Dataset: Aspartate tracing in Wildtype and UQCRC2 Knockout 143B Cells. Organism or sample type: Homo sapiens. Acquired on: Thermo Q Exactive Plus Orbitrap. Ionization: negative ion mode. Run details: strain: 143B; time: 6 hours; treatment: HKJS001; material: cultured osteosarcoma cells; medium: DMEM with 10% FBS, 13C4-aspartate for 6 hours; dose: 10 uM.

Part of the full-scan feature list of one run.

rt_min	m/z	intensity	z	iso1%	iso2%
4.40	113.096	2.6e4	-	-	-
4.40	154.050	2.5e4	-	-	-
4.40	218.068	2.5e4	-	-	-
4.40	140.034	2.5e4	-	-	-
4.43	138.018	6.4e4	-	-	-
4.43	180.991	3.1e4	-	-	-
4.43	156.110	2.6e4	-	-	-
4.43	99.080	2.6e4	-	-	-
4.43	74.992	2.3e4	-	-	-
4.45	184.097	3.1e4	-	-	-
4.45	179.055	2.6e4	-	-	-
4.45	157.111	2.3e4	-	-	-
4.48	218.094	1.4e5	-	-	-
4.48	321.080	7.3e4	-	-	-
4.48	256.059	6.6e4	-	-	-
4.48	125.899	4.6e4	-	-	-
4.48	218.082	4.1e4	-	-	-
4.48	282.102	3.4e4	-	-	-
4.48	152.034	2.7e4	-	-	-
4.48	640.278	2.5e4	-	-	-
4.50	157.115	7.6e4	-	-	-
4.50	126.091	3.7e4	-	-	-
4.50	399.057	3.1e4	-	-	-
4.50	278.041	3.1e4	-	-	-
4.50	124.050	3.0e4	-	-	-
4.50	489.163	2.9e4	-	-	-
4.50	103.997	2.9e4	-	-	-
4.50	274.023	2.8e4	-	-	-
4.50	157.186	2.6e4	-	-	-
4.51	493.135	3.8e4	1	24	-
4.51	344.024	2.4e4	-	-	-
4.53	90.008	2.0e5	-	-	-
4.53	157.130	7.3e4	-	-	-
4.53	142.094	2.5e4	-	-	-
4.53	214.189	2.4e4	-	-	-
4.55	107.049	1.4e5	-	-	-
4.55	218.207	4.6e4	-	-	-
4.55	530.279	4.0e4	-	-	-
4.55	141.018	3.3e4	-	-	-
4.55	164.107	2.9e4	-	-	-
4.55	225.112	2.3e4	-	-	-
4.57	73.028	1.4e5	-	-	-
4.57	157.116	7.6e4	-	-	-
4.57	157.128	7.6e4	-	-	-
4.57	226.088	7.5e4	-	-	-
4.57	138.018	6.4e4	-	-	-
4.57	481.178	4.9e4	-	-	-
4.57	254.080	4.6e4	-	-	-
4.57	131.089	3.2e4	-	-	-
4.57	195.138	3.0e4	-	-	-
4.57	170.089	2.6e4	-	-	-
4.57	183.065	2.6e4	-	-	-
4.57	208.097	2.5e4	-	-	-
4.57	207.138	2.4e4	-	-	-
4.58	460.199	9.9e4	1	19	-
4.60	400.054	1.0e5	-	-	-
4.60	241.088	3.8e4	-	-	-
4.60	549.173	3.6e4	-	-	-
4.60	156.110	3.2e4	-	-	-
4.60	144.102	2.6e4	-	-	-
4.60	84.989	2.5e4	-	-	-
4.60	229.180	2.3e4	-	-	-
4.60	444.203	9.2e4	-	-	-
4.60	467.181	3.1e4	-	-	-
4.62	118.040	6.5e4	-	-	-
4.62	544.294	5.2e4	-	-	-
4.62	670.283	5.0e4	-	-	-
4.62	114.935	4.5e4	-	-	-
4.62	107.043	4.4e4	-	-	-
4.62	186.077	4.0e4	-	-	-
4.62	221.110	3.7e4	-	-	-
4.62	211.170	3.6e4	-	-	-
4.62	95.024	3.4e4	-	-	-
4.62	105.018	3.4e4	-	-	-
4.62	125.898	3.4e4	-	-	-
4.62	179.070	3.0e4	-	-	-
4.62	236.096	2.9e4	-	-	-
4.62	820.571	2.8e4	-	-	-
4.62	198.113	2.5e4	-	-	-
4.62	120.044	2.4e4	-	-	-
4.63	678.293	2.9e4	1	35	-
4.65	219.100	1.2e5	-	-	-
4.65	157.129	7.4e4	-	-	-
4.65	244.099	6.8e4	-	-	-
4.65	475.169	6.7e4	1	24	-
4.65	81.044	4.1e4	-	-	-
4.65	307.112	3.4e4	-	-	-
4.65	191.107	2.3e4	-	-	-
4.65	140.034	2.3e4	-	-	-
4.67	218.091	2.0e5	-	-	-
4.67	134.035	6.6e4	-	-	-
4.67	218.208	4.8e4	-	-	-
4.67	108.020	4.6e4	-	-	-
4.67	162.957	4.4e4	-	-	-
4.67	330.086	3.8e4	-	-	-
4.67	218.081	3.8e4	-	-	-
4.67	319.029	3.6e4	-	-	-
4.67	119.034	3.3e4	-	-	-
4.67	97.064	2.6e4	-	-	-
4.67	111.080	2.4e4	-	-	-
